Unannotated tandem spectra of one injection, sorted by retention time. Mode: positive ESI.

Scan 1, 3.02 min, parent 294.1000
{132.085, 17}
{133.078, 9}
{160.045, 100}
{161.061, 71}
{247.136, 7}
{248.127, 11}

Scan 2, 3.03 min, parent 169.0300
{98.123, 1}
{125.159, 2}
{126.047, 12}
{127.080, 2}
{141.060, 100}
{142.106, 5}
{151.090, 4}
{152.038, 41}
{153.029, 1}

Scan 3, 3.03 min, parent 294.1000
{132.091, 18}
{133.085, 9}
{160.073, 100}
{161.042, 79}
{247.106, 6}
{248.119, 12}

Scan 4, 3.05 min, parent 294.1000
{132.102, 19}
{133.095, 9}
{160.076, 100}
{161.078, 65}
{247.158, 7}
{248.126, 9}

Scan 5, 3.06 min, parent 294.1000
{132.120, 18}
{133.118, 10}
{160.104, 100}
{161.082, 78}
{247.111, 6}
{248.157, 11}

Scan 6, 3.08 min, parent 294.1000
{132.106, 17}
{133.112, 10}
{160.072, 100}
{161.046, 75}
{247.115, 6}
{248.179, 12}

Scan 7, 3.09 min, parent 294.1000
{132.087, 17}
{133.113, 10}
{134.165, 1}
{160.084, 100}
{161.054, 77}
{247.135, 7}
{248.128, 12}

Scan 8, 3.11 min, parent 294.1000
{132.045, 18}
{133.065, 8}
{160.061, 100}
{161.043, 70}
{247.104, 7}
{248.132, 9}

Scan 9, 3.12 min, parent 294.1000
{132.068, 18}
{133.073, 8}
{160.057, 100}
{161.052, 67}
{247.073, 6}
{248.104, 12}

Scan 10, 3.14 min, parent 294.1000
{86.096, 1}
{132.092, 19}
{133.056, 8}
{160.088, 100}
{161.056, 62}
{247.096, 7}
{248.111, 9}

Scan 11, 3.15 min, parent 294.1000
{132.089, 20}
{133.070, 8}
{160.066, 100}
{161.059, 77}
{247.129, 6}
{248.108, 13}

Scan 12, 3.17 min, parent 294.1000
{132.104, 18}
{133.101, 9}
{160.049, 100}
{161.041, 64}
{247.125, 8}
{248.144, 10}

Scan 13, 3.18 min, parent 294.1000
{132.118, 19}
{133.124, 10}
{160.105, 100}
{161.077, 73}
{247.156, 6}
{248.160, 11}

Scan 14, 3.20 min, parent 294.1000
{132.122, 19}
{133.084, 9}
{160.060, 100}
{161.067, 71}
{247.120, 6}
{248.135, 11}

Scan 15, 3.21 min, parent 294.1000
{132.117, 19}
{133.119, 10}
{160.106, 100}
{161.095, 76}
{247.128, 7}
{248.150, 12}

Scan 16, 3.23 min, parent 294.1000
{132.111, 19}
{133.079, 9}
{160.074, 100}
{161.054, 68}
{247.146, 6}
{248.162, 10}

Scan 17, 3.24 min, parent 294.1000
{132.085, 17}
{133.084, 8}
{160.079, 100}
{161.044, 65}
{247.124, 6}
{248.135, 10}

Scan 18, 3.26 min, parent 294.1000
{132.098, 17}
{133.086, 7}
{160.077, 100}
{161.051, 55}
{247.134, 7}
{248.105, 8}

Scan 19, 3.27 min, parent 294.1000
{132.088, 20}
{133.102, 7}
{160.080, 100}
{161.064, 48}
{247.157, 8}
{248.133, 9}

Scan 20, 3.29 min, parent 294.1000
{132.057, 17}
{133.087, 9}
{160.040, 100}
{161.041, 70}
{247.138, 7}
{248.148, 11}

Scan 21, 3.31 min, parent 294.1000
{132.057, 18}
{133.087, 8}
{160.074, 100}
{161.031, 56}
{247.066, 7}
{248.107, 9}

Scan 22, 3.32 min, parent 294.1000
{132.085, 17}
{133.113, 7}
{160.096, 100}
{161.112, 60}
{247.185, 7}
{248.133, 9}

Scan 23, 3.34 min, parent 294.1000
{132.080, 17}
{133.065, 6}
{160.046, 100}
{161.035, 54}
{247.108, 7}
{248.124, 7}

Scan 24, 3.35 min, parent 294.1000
{132.098, 19}
{133.096, 11}
{160.059, 100}
{161.071, 81}
{247.168, 6}
{248.146, 13}

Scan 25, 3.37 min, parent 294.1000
{132.067, 20}
{133.064, 9}
{160.028, 100}
{161.032, 69}
{247.122, 7}
{248.101, 10}

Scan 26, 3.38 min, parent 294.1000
{132.102, 17}
{133.095, 9}
{160.077, 100}
{161.055, 69}
{247.161, 7}
{248.103, 11}

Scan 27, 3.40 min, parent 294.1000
{132.108, 18}
{133.093, 8}
{160.064, 100}
{161.072, 70}
{247.150, 6}
{248.122, 11}

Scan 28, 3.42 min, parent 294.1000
{132.094, 18}
{133.091, 9}
{160.070, 100}
{161.052, 72}
{247.102, 7}
{248.121, 11}

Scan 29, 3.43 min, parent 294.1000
{132.082, 18}
{133.067, 10}
{160.039, 100}
{161.055, 76}
{247.128, 6}
{248.128, 11}

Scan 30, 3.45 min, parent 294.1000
{132.096, 18}
{133.082, 7}
{160.069, 100}
{161.060, 54}
{247.119, 8}
{248.114, 8}

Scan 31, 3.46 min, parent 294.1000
{132.071, 20}
{133.069, 10}
{160.076, 100}
{161.059, 71}
{247.102, 6}
{248.102, 11}

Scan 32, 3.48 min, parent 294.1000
{132.072, 18}
{133.074, 7}
{160.045, 100}
{161.046, 60}
{247.124, 8}
{248.110, 9}

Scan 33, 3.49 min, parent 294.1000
{132.078, 18}
{133.068, 9}
{160.050, 100}
{161.037, 72}
{247.102, 7}
{248.132, 13}

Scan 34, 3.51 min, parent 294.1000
{132.104, 18}
{133.102, 5}
{160.078, 100}
{161.089, 44}
{247.166, 8}
{248.169, 8}

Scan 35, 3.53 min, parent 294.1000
{132.072, 17}
{133.084, 5}
{160.072, 100}
{161.078, 44}
{247.132, 7}
{248.136, 7}

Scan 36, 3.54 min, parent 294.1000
{132.083, 18}
{133.102, 9}
{160.091, 100}
{161.063, 69}
{247.165, 7}
{248.131, 10}

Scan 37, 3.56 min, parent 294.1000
{132.066, 17}
{133.099, 6}
{160.077, 100}
{161.038, 47}
{247.105, 6}
{248.136, 7}

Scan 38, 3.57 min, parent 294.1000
{132.122, 18}
{133.109, 8}
{160.124, 100}
{161.104, 58}
{247.202, 6}
{248.161, 10}

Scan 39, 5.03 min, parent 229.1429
{111.142, 7}
{124.123, 2}
{129.101, 38}
{141.135, 4}
{142.146, 28}
{147.132, 47}
{170.148, 3}
{183.139, 1}
{193.126, 11}
{197.160, 1}
{201.192, 1}
{211.179, 100}

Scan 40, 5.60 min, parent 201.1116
{101.121, 4}
{111.081, 28}
{129.072, 98}
{147.062, 6}
{153.191, 2}
{155.020, 2}
{156.998, 1}
{159.096, 1}
{165.051, 3}
{169.103, 2}
{173.159, 2}
{183.103, 100}

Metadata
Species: Homo sapiens
Mass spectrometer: LTQ Orbitrap Velos (Thermo Scientific)
Sample: material: maternal plasma
Title: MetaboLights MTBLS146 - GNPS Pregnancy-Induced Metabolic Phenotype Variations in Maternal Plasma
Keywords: Homo sapiens
